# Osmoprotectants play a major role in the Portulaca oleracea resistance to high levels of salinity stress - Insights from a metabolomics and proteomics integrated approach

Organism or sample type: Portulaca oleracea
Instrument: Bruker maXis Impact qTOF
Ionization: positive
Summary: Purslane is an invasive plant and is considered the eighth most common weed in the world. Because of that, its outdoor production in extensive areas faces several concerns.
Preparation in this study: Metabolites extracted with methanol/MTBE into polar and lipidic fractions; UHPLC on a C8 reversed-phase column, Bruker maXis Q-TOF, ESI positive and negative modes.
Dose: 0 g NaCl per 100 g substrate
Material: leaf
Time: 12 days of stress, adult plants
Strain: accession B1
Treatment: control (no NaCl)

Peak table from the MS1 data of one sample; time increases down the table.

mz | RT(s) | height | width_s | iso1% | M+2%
495.834 | 310 | 1.1e3 | 10 | - | -
490.429 | 310 | 8.2e2 | 4 | - | -
739.873 | 310 | 9.6e2 | 65 | - | -
1100.290 | 310 | 9.2e2 | 14 | - | -
431.241 | 310 | 8.9e2 | 3 | - | -
946.574 | 311 | 1.7e3 | 9 | - | -
654.332 | 311 | 8.8e2 | 13 | - | -
473.400 | 311 | 1.3e3 | 9 | - | -
868.121 | 311 | 9.7e2 | 18 | - | -
680.481 | 311 | 9.5e2 | 6 | - | -
816.928 | 312 | 1.3e3 | 107 | - | -
878.587 | 312 | 1.1e3 | 11 | - | -
406.329 | 312 | 9.1e2 | 10 | - | -
914.000 | 312 | 8.6e2 | 4 | - | -
546.536 | 312 | 1.7e3 | 10 | 48 | -
684.204 | 312 | 8.9e2 | 8 | - | -
971.705 | 313 | 8.2e2 | 5 | - | -
751.540 | 313 | 1.2e3 | 9 | - | -
345.135 | 313 | 1.1e3 | 16 | - | -
661.815 | 313 | 9.2e2 | 8 | - | -
295.300 | 313 | 8.4e2 | 6 | - | -
952.359 | 313 | 8.2e2 | 2 | - | -
483.346 | 314 | 1.2e3 | 3 | - | -
623.032 | 314 | 8.1e2 | 10 | - | -
816.647 | 314 | 1.2e3 | 15 | 67 | -
874.969 | 314 | 9.7e2 | 41 | - | -
492.839 | 314 | 8.6e2 | 10 | - | -
471.795 | 315 | 1.6e3 | 4 | - | -
430.913 | 315 | 1.1e3 | 9 | - | -
497.456 | 315 | 9.6e2 | 7 | - | -
308.194 | 315 | 8.8e2 | 14 | - | -
797.581 | 315 | 1.3e3 | 104 | - | -
297.878 | 316 | 9.3e2 | 21 | - | -
1041.747 | 316 | 1.1e3 | 34 | - | -
517.426 | 316 | 1.1e3 | 12 | - | -
874.637 | 316 | 9.0e2 | 6 | - | -
991.054 | 317 | 8.5e2 | 5 | - | -
526.431 | 317 | 8.3e2 | 15 | - | -
445.369 | 317 | 8.5e2 | 15 | - | -
360.324 | 317 | 8.3e2 | 25 | - | -
894.652 | 317 | 8.2e2 | 7 | - | -
496.421 | 317 | 8.0e2 | 5 | - | -
810.081 | 318 | 1.1e3 | 23 | - | -
397.272 | 318 | 1.1e3 | 17 | - | -
699.549 | 318 | 9.7e2 | 23 | - | -
372.320 | 318 | 1.1e3 | 33 | - | -
824.577 | 318 | 1.1e3 | 8 | - | -
354.284 | 318 | 9.0e2 | 44 | - | -
558.250 | 318 | 8.7e2 | 3 | - | -
1042.751 | 318 | 8.5e2 | 5 | - | -
506.853 | 318 | 8.2e2 | 6 | - | -
1071.270 | 319 | 1.1e3 | 14 | - | -
368.426 | 319 | 9.6e2 | 10 | - | -
315.157 | 319 | 1.3e3 | 7 | - | -
331.923 | 319 | 1.0e3 | 8 | - | -
758.222 | 319 | 9.6e2 | 10 | - | -
855.287 | 319 | 8.6e2 | 9 | - | -
512.416 | 320 | 8.4e2 | 15 | - | -
823.571 | 320 | 1.7e3 | 11 | - | -
817.262 | 320 | 1.4e3 | 72 | - | -
642.802 | 321 | 1.2e3 | 8 | - | -
952.358 | 321 | 9.2e2 | 6 | - | -
623.455 | 321 | 8.4e2 | 4 | - | -
461.363 | 321 | 1.3e3 | 47 | - | -
410.387 | 321 | 1.2e3 | 19 | - | -
835.940 | 321 | 9.0e2 | 23 | - | -
377.327 | 321 | 8.5e2 | 2 | - | -
593.515 | 322 | 1.3e3 | 7 | - | -
482.406 | 322 | 1.1e3 | 55 | - | -
797.915 | 322 | 9.8e2 | 11 | - | -
406.329 | 322 | 8.3e2 | 14 | - | -
660.737 | 322 | 8.2e2 | 5 | - | -
868.123 | 323 | 9.4e2 | 8 | - | -
424.366 | 323 | 8.7e2 | 13 | - | -
752.040 | 323 | 8.4e2 | 11 | - | -
870.622 | 323 | 1.6e3 | 9 | - | -
549.407 | 323 | 1.2e3 | 53 | - | -
816.594 | 323 | 1.2e3 | 100 | - | -
495.834 | 323 | 8.7e2 | 3 | - | -
816.648 | 324 | 8.7e2 | 10 | - | -
300.930 | 324 | 8.5e2 | 5 | - | -
836.611 | 324 | 1.3e3 | 34 | - | -
662.150 | 324 | 9.7e2 | 7 | - | -
925.663 | 325 | 1.1e3 | 93 | - | -
719.857 | 325 | 1.0e3 | 13 | - | -
360.324 | 325 | 8.8e2 | 14 | - | -
341.305 | 326 | 8.8e2 | 18 | - | -
664.465 | 326 | 1.1e3 | 32 | - | -
681.161 | 326 | 8.6e2 | 12 | - | -
299.259 | 327 | 1.1e3 | 23 | - | -
971.708 | 327 | 8.3e2 | 11 | - | -
468.390 | 328 | 1.3e3 | 25 | - | -
315.156 | 328 | 1.1e3 | 8 | - | -
952.692 | 328 | 8.7e2 | 5 | - | -
432.421 | 328 | 1.6e3 | 10 | - | -
852.770 | 328 | 1.3e3 | 6 | - | -
678.619 | 328 | 1.1e3 | 24 | - | -
878.819 | 328 | 9.9e2 | 21 | - | -
643.519 | 328 | 9.3e2 | 9 | - | -
601.520 | 328 | 8.0e2 | 9 | - | -
